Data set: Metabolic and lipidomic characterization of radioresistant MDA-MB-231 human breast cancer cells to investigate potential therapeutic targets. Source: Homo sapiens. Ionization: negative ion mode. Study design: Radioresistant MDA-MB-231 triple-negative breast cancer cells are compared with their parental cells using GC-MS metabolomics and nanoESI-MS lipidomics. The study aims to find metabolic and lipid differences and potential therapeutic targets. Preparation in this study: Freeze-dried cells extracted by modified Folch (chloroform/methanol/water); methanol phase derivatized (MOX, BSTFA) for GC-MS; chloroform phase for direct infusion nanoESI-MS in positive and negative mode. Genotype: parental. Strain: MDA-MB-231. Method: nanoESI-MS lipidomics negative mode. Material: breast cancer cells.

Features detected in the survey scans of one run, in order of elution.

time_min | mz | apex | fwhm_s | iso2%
1.50 | 837.6 | 2.4e3 | 4 | -
1.50 | 750.7 | 2.3e3 | 2 | -
1.50 | 761.3 | 6.0e3 | 12 | -
1.50 | 784.2 | 4.0e3 | 8 | -
1.50 | 832.0 | 3.7e3 | 22 | -
1.50 | 540.0 | 3.3e3 | 3 | -
1.50 | 750.6 | 2.9e3 | 11 | -
1.50 | 539.6 | 2.8e3 | 1 | -
1.50 | 722.6 | 2.7e3 | 3 | -
1.50 | 732.3 | 2.5e3 | 2 | -
1.50 | 864.5 | 4.0e3 | 4 | -
1.50 | 1039.3 | 2.9e3 | 9 | -
1.50 | 844.5 | 2.6e3 | 9 | -
1.50 | 812.6 | 2.5e3 | 1 | -
1.50 | 863.1 | 2.4e3 | 1 | -
1.51 | 718.6 | 5.8e3 | 5 | -
1.51 | 886.6 | 5.6e3 | 5 | -
1.51 | 596.1 | 5.1e3 | 8 | -
1.51 | 592.2 | 4.1e3 | 7 | -
1.51 | 1067.8 | 3.7e3 | 14 | -
1.51 | 832.4 | 3.0e3 | 6 | -
1.51 | 511.1 | 6.0e3 | 9 | -
1.51 | 568.2 | 5.3e3 | 11 | -
1.51 | 539.4 | 4.7e3 | 1 | -
1.51 | 595.8 | 4.0e3 | 5 | -
1.51 | 792.5 | 3.4e3 | 6 | -
1.51 | 614.3 | 3.3e3 | 5 | -
1.51 | 639.9 | 2.9e3 | 5 | -
1.51 | 552.1 | 2.9e3 | 5 | -
1.51 | 589.9 | 2.5e3 | 1 | -
1.51 | 559.9 | 5.3e3 | 6 | -
1.51 | 758.0 | 4.3e3 | 3 | -
1.51 | 631.0 | 3.5e3 | 7 | -
1.51 | 1066.7 | 3.0e3 | 2 | -
1.51 | 764.5 | 2.6e3 | 3 | -
1.51 | 1036.3 | 2.4e3 | 8 | -
1.51 | 790.5 | 4.8e3 | 6 | -
1.51 | 819.5 | 3.3e3 | 7 | -
1.51 | 576.0 | 3.2e3 | 7 | -
1.51 | 1066.1 | 3.2e3 | 4 | -
1.51 | 590.1 | 3.1e3 | 4 | -
1.52 | 863.6 | 6.2e3 | 3 | -
1.52 | 889.6 | 3.7e3 | 5 | -
1.52 | 1042.1 | 2.5e3 | 4 | -
1.52 | 857.6 | 2.4e3 | 7 | -
1.52 | 595.4 | 4.6e3 | 2 | -
1.52 | 533.2 | 3.3e3 | 14 | -
1.52 | 630.5 | 3.3e3 | 3 | -
1.52 | 618.0 | 2.7e3 | 3 | -
1.52 | 1068.1 | 2.7e3 | 3 | -
1.52 | 1088.6 | 2.5e3 | 10 | -
1.52 | 721.6 | 2.5e3 | 4 | -
1.52 | 550.6 | 2.5e3 | 3 | -
1.52 | 636.0 | 2.5e3 | 12 | -
1.52 | 809.2 | 3.8e3 | 2 | -
1.52 | 1040.5 | 3.4e3 | 3 | -
1.52 | 762.4 | 3.3e3 | 14 | -
1.52 | 1068.2 | 2.8e3 | 10 | -
1.52 | 507.2 | 2.8e3 | 7 | -
1.52 | 1037.8 | 2.6e3 | 8 | -
1.52 | 746.5 | 2.6e3 | 4 | -
1.52 | 1086.7 | 2.4e3 | 10 | -
1.52 | 810.6 | 4.0e3 | 6 | -
1.52 | 606.6 | 4.0e3 | 3 | -
1.52 | 1060.7 | 2.5e3 | 1 | -
1.52 | 1014.6 | 2.4e3 | 7 | -
1.52 | 835.1 | 2.4e3 | 2 | -
1.53 | 719.6 | 3.4e3 | 8 | -
1.53 | 552.1 | 3.0e3 | 4 | -
1.53 | 804.5 | 2.9e3 | 2 | -
1.53 | 835.6 | 6.0e3 | 10 | -
1.53 | 511.4 | 4.4e3 | 2 | -
1.53 | 614.0 | 3.4e3 | 9 | -
1.53 | 816.5 | 3.3e3 | 2 | -
1.53 | 1038.4 | 3.1e3 | 4 | -
1.53 | 883.7 | 2.6e3 | 4 | -
1.53 | 532.7 | 2.3e3 | 4 | -
1.53 | 835.7 | 5.1e3 | 1 | -
1.53 | 758.2 | 4.7e3 | 8 | -
1.53 | 540.2 | 3.9e3 | 5 | -
1.53 | 819.6 | 3.6e3 | 3 | -
1.53 | 630.8 | 3.2e3 | 6 | -
1.53 | 510.3 | 2.9e3 | 4 | -
1.53 | 888.9 | 2.8e3 | 1 | -
1.53 | 538.0 | 5.6e3 | 5 | -
1.53 | 587.8 | 4.9e3 | 6 | -
1.53 | 577.1 | 2.7e3 | 5 | -
1.53 | 616.1 | 4.9e3 | 3 | -
1.53 | 861.5 | 3.5e3 | 3 | -
1.53 | 1041.7 | 2.6e3 | 2 | -
1.54 | 534.0 | 4.2e3 | 5 | -
1.54 | 820.4 | 2.7e3 | 11 | -
1.54 | 598.5 | 2.6e3 | 5 | -
1.54 | 589.7 | 2.4e3 | 1 | -
1.54 | 511.1 | 5.5e3 | 3 | -
1.54 | 785.0 | 5.0e3 | 4 | -
1.54 | 1067.2 | 3.0e3 | 4 | -
1.54 | 889.8 | 2.8e3 | 2 | -
1.54 | 762.6 | 2.7e3 | 4 | -
1.54 | 789.3 | 6.2e3 | 12 | -
1.54 | 808.6 | 3.8e3 | 1 | -
1.54 | 831.4 | 3.6e3 | 4 | -
1.54 | 719.8 | 3.0e3 | 2 | -
1.54 | 1042.7 | 2.9e3 | 3 | -
1.54 | 630.4 | 2.8e3 | 5 | -
1.54 | 1070.7 | 2.7e3 | 6 | -
1.54 | 1060.5 | 2.6e3 | 4 | -
1.54 | 808.4 | 6.1e3 | 10 | -
1.54 | 608.2 | 6.1e3 | 4 | -
1.54 | 615.6 | 4.3e3 | 2 | -
1.54 | 834.0 | 3.9e3 | 13 | -
1.54 | 580.3 | 3.5e3 | 11 | -
1.54 | 859.6 | 2.8e3 | 7 | -
1.55 | 836.5 | 4.7e3 | 9 | -
1.55 | 613.5 | 3.5e3 | 2 | -
1.55 | 550.8 | 3.1e3 | 6 | -
1.55 | 1065.5 | 3.0e3 | 15 | -
1.55 | 533.5 | 2.8e3 | 5 | -
1.55 | 634.2 | 2.5e3 | 7 | -
1.55 | 587.4 | 6.3e3 | 1 | -
1.55 | 888.7 | 4.1e3 | 3 | -
1.55 | 616.6 | 3.2e3 | 3 | -
1.55 | 775.6 | 3.2e3 | 7 | -
1.55 | 722.5 | 2.4e3 | 6 | -
1.55 | 1013.8 | 2.4e3 | 1 | -
1.55 | 718.6 | 5.5e3 | 3 | -
1.55 | 806.5 | 3.8e3 | 11 | -
1.55 | 593.2 | 3.5e3 | 10 | -
1.55 | 1037.2 | 2.6e3 | 4 | -
1.55 | 512.2 | 2.5e3 | 8 | -
1.55 | 568.9 | 2.4e3 | 3 | -
1.55 | 565.8 | 5.7e3 | 2 | -
1.55 | 613.9 | 3.2e3 | 2 | -
1.55 | 883.6 | 2.8e3 | 4 | -
1.55 | 807.6 | 6.3e3 | 8 | -
1.55 | 557.4 | 4.4e3 | 8 | -
1.55 | 758.8 | 4.2e3 | 10 | -
1.55 | 819.4 | 3.5e3 | 3 | -
1.55 | 640.0 | 2.7e3 | 6 | -
1.55 | 590.8 | 2.6e3 | 3 | -
1.56 | 833.5 | 3.9e3 | 9 | -
1.56 | 831.7 | 3.7e3 | 5 | -
1.56 | 540.1 | 2.9e3 | 5 | -
1.56 | 783.2 | 2.6e3 | 5 | -
1.56 | 569.1 | 2.6e3 | 8 | -
1.56 | 593.8 | 5.9e3 | 2 | -
1.56 | 613.9 | 3.5e3 | 6 | -
1.56 | 633.2 | 2.9e3 | 7 | -
1.56 | 549.9 | 2.9e3 | 3 | -
1.56 | 871.6 | 2.6e3 | 3 | -
1.56 | 623.0 | 2.6e3 | 9 | -
1.56 | 1013.6 | 2.4e3 | 3 | -
1.56 | 766.5 | 2.3e3 | 4 | -
1.56 | 594.7 | 4.3e3 | 1 | -
1.56 | 834.5 | 3.8e3 | 10 | -
1.56 | 1063.5 | 3.1e3 | 2 | -
1.56 | 623.5 | 2.8e3 | 7 | -
1.56 | 777.5 | 2.7e3 | 12 | -
1.56 | 566.4 | 5.9e3 | 3 | -
1.56 | 789.6 | 5.1e3 | 3 | -
1.56 | 578.0 | 4.9e3 | 12 | -
1.56 | 612.2 | 4.6e3 | 27 | -
1.56 | 597.1 | 3.5e3 | 20 | -
1.56 | 1040.5 | 3.5e3 | 3 | -
1.56 | 805.6 | 3.9e3 | 15 | -
1.56 | 592.1 | 3.9e3 | 1 | -
1.56 | 592.9 | 3.4e3 | 5 | -
1.56 | 862.0 | 3.0e3 | 2 | -
1.56 | 1039.5 | 2.9e3 | 10 | -
1.56 | 1066.5 | 2.9e3 | 3 | -
1.56 | 862.6 | 2.7e3 | 2 | -
1.56 | 512.3 | 2.6e3 | 4 | -
1.56 | 1062.1 | 2.5e3 | 3 | -
1.56 | 716.6 | 2.5e3 | 4 | -
1.57 | 1064.8 | 3.0e3 | 7 | -
1.57 | 775.8 | 2.9e3 | 1 | -
1.57 | 862.5 | 2.9e3 | 6 | -
1.57 | 811.6 | 2.5e3 | 9 | -
1.57 | 758.0 | 5.0e3 | 7 | -
1.57 | 606.9 | 4.4e3 | 1 | -
1.57 | 776.7 | 4.1e3 | 3 | -
1.57 | 576.1 | 3.4e3 | 9 | -
1.57 | 617.0 | 3.1e3 | 5 | -
1.57 | 746.7 | 2.8e3 | 1 | -
1.57 | 579.2 | 2.8e3 | 4 | -
1.57 | 1062.7 | 2.5e3 | 22 | -
1.57 | 622.1 | 2.4e3 | 3 | -
1.57 | 509.7 | 5.2e3 | 4 | -
1.57 | 558.0 | 3.8e3 | 2 | -
1.57 | 809.8 | 3.7e3 | 5 | -
1.57 | 631.1 | 3.5e3 | 4 | -
1.57 | 621.1 | 2.7e3 | 8 | -
1.57 | 864.9 | 2.6e3 | 1 | -
1.57 | 508.5 | 2.4e3 | 1 | -
1.57 | 807.8 | 6.2e3 | 3 | -
1.57 | 835.6 | 6.1e3 | 4 | -
1.57 | 718.6 | 4.8e3 | 3 | -
1.57 | 792.5 | 2.9e3 | 7 | -
1.57 | 600.1 | 2.8e3 | 10 | -
1.57 | 1037.6 | 2.6e3 | 9 | -
1.57 | 830.8 | 2.6e3 | 4 | -
1.57 | 830.9 | 2.5e3 | 4 | -
1.57 | 773.7 | 2.5e3 | 7 | -
1.57 | 840.3 | 2.4e3 | 2 | -
1.58 | 807.0 | 4.7e3 | 3 | -
1.58 | 809.5 | 4.4e3 | 14 | -
1.58 | 615.7 | 3.8e3 | 1 | -
1.58 | 549.2 | 3.0e3 | 8 | -
1.58 | 804.5 | 2.7e3 | 8 | -
1.58 | 1014.6 | 2.5e3 | 7 | -
1.58 | 863.3 | 3.3e3 | 1 | -
1.58 | 618.1 | 3.3e3 | 4 | -
1.58 | 533.1 | 3.2e3 | 3 | -
1.58 | 1068.6 | 3.1e3 | 9 | -
1.58 | 507.3 | 3.0e3 | 1 | -
1.58 | 600.0 | 2.6e3 | 2 | -
1.58 | 590.1 | 4.7e3 | 7 | -
1.58 | 559.9 | 4.6e3 | 3 | -
1.58 | 818.6 | 3.7e3 | 1 | -
1.58 | 632.1 | 3.1e3 | 12 | -
1.58 | 552.3 | 3.0e3 | 7 | -
1.58 | 581.8 | 3.0e3 | 7 | -
1.58 | 624.2 | 3.0e3 | 5 | -
1.58 | 556.3 | 2.7e3 | 3 | -
1.58 | 641.7 | 2.6e3 | 3 | -
1.58 | 567.1 | 4.8e3 | 10 | -
1.58 | 632.8 | 3.9e3 | 8 | -
1.58 | 844.3 | 3.0e3 | 1 | -
1.58 | 615.9 | 5.2e3 | 6 | -
1.58 | 748.6 | 4.8e3 | 6 | -
1.58 | 588.9 | 4.5e3 | 12 | -
1.58 | 592.3 | 3.9e3 | 7 | -
1.58 | 593.2 | 3.3e3 | 11 | -
1.58 | 1041.2 | 3.2e3 | 6 | -
1.58 | 816.2 | 3.0e3 | 2 | -
1.59 | 758.5 | 3.8e3 | 2 | -
1.59 | 591.1 | 3.8e3 | 11 | -
1.59 | 831.4 | 3.3e3 | 10 | -
1.59 | 1014.7 | 2.8e3 | 2 | -
1.59 | 812.4 | 2.8e3 | 8 | -
1.59 | 776.5 | 4.2e3 | 3 | -
1.59 | 566.8 | 3.5e3 | 2 | -
1.59 | 746.5 | 2.6e3 | 8 | -
1.59 | 791.5 | 2.4e3 | 12 | -
1.59 | 626.4 | 2.4e3 | 4 | -
1.59 | 750.7 | 2.4e3 | 3 | -
1.59 | 863.6 | 6.1e3 | 6 | -
1.59 | 835.9 | 4.8e3 | 4 | -
1.59 | 818.4 | 4.5e3 | 9 | -
1.59 | 861.6 | 4.3e3 | 8 | -
1.59 | 819.5 | 3.8e3 | 4 | -
1.59 | 615.4 | 3.3e3 | 7 | -
1.59 | 613.3 | 3.1e3 | 3 | -
1.59 | 889.6 | 2.9e3 | 4 | -
1.59 | 567.6 | 2.8e3 | 1 | -
1.59 | 506.9 | 2.8e3 | 1 | -
1.59 | 613.9 | 2.7e3 | 3 | -
1.59 | 617.3 | 2.6e3 | 5 | -
1.59 | 1063.2 | 2.6e3 | 7 | -
1.59 | 591.5 | 2.6e3 | 6 | -
1.59 | 819.8 | 2.5e3 | 1 | -
1.59 | 607.0 | 6.1e3 | 8 | -
1.59 | 747.7 | 5.6e3 | 1 | -
1.59 | 833.6 | 3.9e3 | 6 | -
1.59 | 591.2 | 3.6e3 | 13 | -
1.59 | 552.1 | 3.6e3 | 11 | -
1.59 | 857.5 | 2.5e3 | 2 | -
1.59 | 614.0 | 4.5e3 | 12 | -
1.59 | 630.9 | 3.2e3 | 4 | -
1.59 | 649.0 | 2.6e3 | 13 | -
1.59 | 792.6 | 2.5e3 | 3 | -
1.60 | 834.9 | 3.2e3 | 3 | -
1.60 | 844.4 | 2.9e3 | 4 | -
1.60 | 883.6 | 2.6e3 | 4 | -
1.60 | 507.1 | 2.7e3 | 8 | -
1.60 | 588.1 | 5.2e3 | 12 | -
1.60 | 595.0 | 5.1e3 | 7 | -
1.60 | 1064.5 | 3.5e3 | 11 | -
1.60 | 746.6 | 3.3e3 | 4 | -
1.60 | 1038.5 | 3.0e3 | 10 | -
1.60 | 837.5 | 2.5e3 | 2 | -
1.60 | 1038.8 | 3.0e3 | 8 | -
1.60 | 623.0 | 2.4e3 | 8 | -
1.60 | 640.8 | 2.4e3 | 3 | -
1.61 | 611.3 | 6.3e3 | 2 | -
1.61 | 558.1 | 4.9e3 | 15 | -
1.61 | 616.9 | 4.5e3 | 9 | -
1.61 | 864.6 | 3.9e3 | 7 | -
1.61 | 568.5 | 3.5e3 | 2 | -
1.61 | 550.1 | 3.4e3 | 7 | -
1.61 | 598.2 | 2.4e3 | 7 | -
1.61 | 582.2 | 4.5e3 | 5 | -
1.61 | 579.3 | 2.7e3 | 6 | -
1.61 | 575.7 | 2.3e3 | 6 | -
1.61 | 612.9 | 4.6e3 | 15 | -
1.61 | 1012.6 | 2.8e3 | 7 | -
1.61 | 835.6 | 5.4e3 | 2 | -
1.61 | 749.6 | 3.3e3 | 7 | -
1.61 | 802.5 | 2.6e3 | 12 | -
1.61 | 719.8 | 2.5e3 | 2 | -
1.61 | 1036.5 | 2.4e3 | 8 | -
1.61 | 510.9 | 5.7e3 | 3 | -
1.61 | 889.6 | 3.4e3 | 6 | -
1.61 | 831.7 | 3.3e3 | 3 | -
1.61 | 606.4 | 3.3e3 | 5 | -
1.61 | 790.7 | 3.2e3 | 2 | -
1.61 | 776.6 | 3.1e3 | 5 | -
1.61 | 811.0 | 3.0e3 | 6 | -
1.61 | 576.4 | 2.7e3 | 6 | -
1.62 | 761.7 | 4.7e3 | 1 | -
1.62 | 614.8 | 2.9e3 | 12 | -
1.62 | 557.5 | 3.8e3 | 6 | -
1.62 | 775.5 | 3.4e3 | 8 | -
1.62 | 1040.5 | 3.3e3 | 8 | -
1.62 | 510.0 | 3.1e3 | 4 | -
1.62 | 581.9 | 3.1e3 | 2 | -
1.62 | 750.5 | 2.8e3 | 8 | -
1.62 | 640.1 | 2.5e3 | 6 | -
1.62 | 805.2 | 2.5e3 | 1 | -
1.62 | 596.8 | 2.9e3 | 4 | -
1.62 | 722.5 | 2.6e3 | 10 | -
1.62 | 508.0 | 2.4e3 | 2 | -
1.62 | 863.6 | 6.3e3 | 5 | -
1.62 | 538.0 | 5.9e3 | 7 | -
1.62 | 596.4 | 4.8e3 | 1 | -
1.62 | 592.1 | 4.7e3 | 6 | -
1.62 | 632.3 | 3.5e3 | 9 | -
1.62 | 1066.3 | 3.5e3 | 12 | -
1.62 | 595.7 | 3.2e3 | 1 | -
1.62 | 533.2 | 3.1e3 | 5 | -
1.62 | 784.3 | 3.9e3 | 16 | -
1.62 | 635.1 | 2.4e3 | 9 | -
1.63 | 587.9 | 5.4e3 | 13 | -
1.63 | 774.5 | 3.1e3 | 11 | -
1.63 | 857.6 | 2.6e3 | 3 | -
1.63 | 718.6 | 4.8e3 | 6 | -
1.63 | 511.5 | 4.6e3 | 1 | -
1.63 | 832.3 | 4.2e3 | 2 | -
1.63 | 590.0 | 3.5e3 | 12 | -
1.63 | 600.1 | 3.2e3 | 8 | -
1.63 | 634.0 | 3.0e3 | 7 | -
1.63 | 577.3 | 2.8e3 | 7 | -
1.63 | 577.3 | 2.7e3 | 10 | -
1.63 | 1037.9 | 2.5e3 | 5 | -
1.63 | 792.6 | 2.5e3 | 2 | -
1.63 | 512.0 | 2.5e3 | 3 | -
1.63 | 1068.4 | 2.4e3 | 7 | -
1.63 | 836.0 | 2.7e3 | 1 | -
1.63 | 1036.1 | 2.4e3 | 1 | -
1.63 | 885.0 | 2.4e3 | 1 | -
1.63 | 575.8 | 2.3e3 | 5 | -
1.63 | 589.2 | 4.0e3 | 2 | -
1.63 | 809.7 | 4.0e3 | 12 | -
1.63 | 508.3 | 3.3e3 | 3 | -
1.63 | 556.6 | 3.3e3 | 2 | -
1.63 | 759.4 | 5.3e3 | 4 | -
1.63 | 816.6 | 2.9e3 | 3 | -
1.63 | 1012.3 | 2.5e3 | 3 | -
1.64 | 747.7 | 6.3e3 | 3 | -
1.64 | 784.2 | 4.4e3 | 9 | -
1.64 | 836.5 | 4.1e3 | 9 | -
1.64 | 762.1 | 3.7e3 | 4 | -
1.64 | 632.4 | 2.9e3 | 4 | -
1.64 | 618.3 | 2.9e3 | 2 | -
1.64 | 580.9 | 2.9e3 | 6 | -
1.64 | 844.4 | 2.9e3 | 7 | -
1.64 | 1063.6 | 2.7e3 | 11 | -
1.64 | 599.1 | 2.6e3 | 11 | -
1.64 | 598.9 | 2.5e3 | 7 | -
1.64 | 805.9 | 2.7e3 | 2 | -
1.64 | 1039.7 | 2.5e3 | 2 | -
1.64 | 1086.4 | 2.4e3 | 3 | -
1.64 | 790.3 | 4.7e3 | 6 | -
1.64 | 1066.7 | 4.0e3 | 7 | -
1.64 | 887.0 | 3.9e3 | 2 | -
1.64 | 600.0 | 3.6e3 | 6 | -
1.64 | 640.1 | 2.8e3 | 4 | -
1.64 | 721.5 | 2.5e3 | 7 | -
1.64 | 596.2 | 6.0e3 | 11 | -
1.64 | 608.0 | 5.6e3 | 6 | -
1.64 | 748.7 | 5.2e3 | 1 | -
1.64 | 534.3 | 5.1e3 | 4 | -
1.64 | 580.9 | 3.0e3 | 14 | -
1.64 | 862.6 | 2.9e3 | 5 | -
1.64 | 648.2 | 2.5e3 | 7 | -
1.64 | 1013.5 | 2.5e3 | 8 | -
1.65 | 595.9 | 3.3e3 | 1 | -
1.65 | 819.6 | 2.7e3 | 2 | -
1.65 | 617.1 | 2.7e3 | 4 | -
1.65 | 838.5 | 2.4e3 | 6 | -
1.65 | 568.2 | 6.0e3 | 16 | -
1.65 | 863.7 | 5.3e3 | 1 | -
1.65 | 559.9 | 4.6e3 | 7 | -
1.65 | 804.5 | 2.8e3 | 3 | -
1.65 | 863.3 | 3.7e3 | 2 | -
1.65 | 598.0 | 3.2e3 | 13 | -
1.65 | 774.6 | 3.1e3 | 7 | -
1.65 | 1062.6 | 2.6e3 | 6 | -
1.65 | 832.6 | 2.4e3 | 1 | -
1.65 | 509.1 | 6.2e3 | 1 | -
